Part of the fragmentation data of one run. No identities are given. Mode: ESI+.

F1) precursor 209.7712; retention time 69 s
n;m/z;Intensity
1;105.1362;24
2;123.0243;16
3;133.0350;22
4;135.0978;20
5;164.0834;23
6;165.0238;24
7;166.9306;21
8;176.9520;14
9;191.0142;100
10;191.8725;35

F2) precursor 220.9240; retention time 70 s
n;m/z;Intensity
1;147.8958;37
2;165.1329;44
3;175.9594;60
4;190.9260;55
5;191.9442;51
6;201.0689;100
7;201.9702;51
8;204.0711;70
9;208.9636;64
10;211.9520;37

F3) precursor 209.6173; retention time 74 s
n;m/z;Intensity
1;109.0216;15
2;123.0813;57
3;133.0905;19
4;135.1336;36
5;147.0882;13
6;148.9651;31
7;153.0529;32
8;163.0361;29
9;191.0652;100
10;191.9958;18

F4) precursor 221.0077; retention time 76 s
n;m/z;Intensity
1;109.1153;34
2;110.9624;31
3;121.0655;48
4;160.9556;36
5;191.0350;95
6;192.9549;38
7;193.1540;34
8;201.1323;51
9;203.1746;100
10;219.0481;31

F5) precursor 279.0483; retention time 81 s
n;m/z;Intensity
1;135.1018;16
2;177.1360;17
3;207.0977;20
4;208.1231;33
5;218.9994;100
6;220.0316;16
7;233.0058;17
8;243.0657;16
9;258.9707;43
10;261.0662;21

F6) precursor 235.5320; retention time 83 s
n;m/z;Intensity
1;147.0959;68
2;157.0807;66
3;159.1063;59
4;175.0683;77
5;176.1199;63
6;185.0585;66
7;189.0815;95
8;191.1114;100
9;203.0723;83
10;207.0205;84

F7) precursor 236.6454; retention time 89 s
n;m/z;Intensity
1;147.0649;47
2;159.1115;99
3;175.1049;77
4;189.0741;97
5;191.1557;100
6;193.0608;44
7;203.0516;58
8;207.0672;76
9;217.0796;46
10;218.9914;37

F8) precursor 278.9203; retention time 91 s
n;m/z;Intensity
1;121.1251;24
2;145.1151;31
3;177.0905;36
4;184.1400;33
5;208.0642;51
6;209.1069;24
7;217.0958;25
8;219.0449;100
9;259.1292;25
10;261.1815;32

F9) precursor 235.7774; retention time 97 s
n;m/z;Intensity
1;147.1411;46
2;157.1003;44
3;159.1155;99
4;175.0896;100
5;189.0876;49
6;189.9326;63
7;191.1165;84
8;203.0462;47
9;207.0535;68
10;219.0120;43

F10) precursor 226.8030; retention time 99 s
n;m/z;Intensity
1;137.0789;13
2;163.1078;23
3;165.0377;20
4;167.1175;13
5;179.0647;17
6;182.9848;100
7;183.1808;21
8;202.0334;14
9;207.0084;98
10;209.0414;72

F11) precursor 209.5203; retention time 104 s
n;m/z;Intensity
1;117.0813;18
2;132.0730;22
3;133.0989;51
4;135.0937;19
5;158.9014;18
6;162.9723;30
7;177.1126;27
8;190.0690;22
9;191.0544;100
10;192.9867;15

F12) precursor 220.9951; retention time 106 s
n;m/z;Intensity
1;111.0722;94
2;121.0816;100
3;142.9905;41
4;160.9938;55
5;175.0103;61
6;190.9349;93
7;193.0020;47
8;201.1374;46
9;203.0570;57
10;219.0561;61

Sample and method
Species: Fungi
MS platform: amaZon X
Preparation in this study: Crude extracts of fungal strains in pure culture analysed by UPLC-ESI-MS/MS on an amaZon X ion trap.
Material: crude extract of pure fungal culture
Method: UPLC-ESI-MS/MS, amaZon X
Setting: root endosphere isolate
Dataset: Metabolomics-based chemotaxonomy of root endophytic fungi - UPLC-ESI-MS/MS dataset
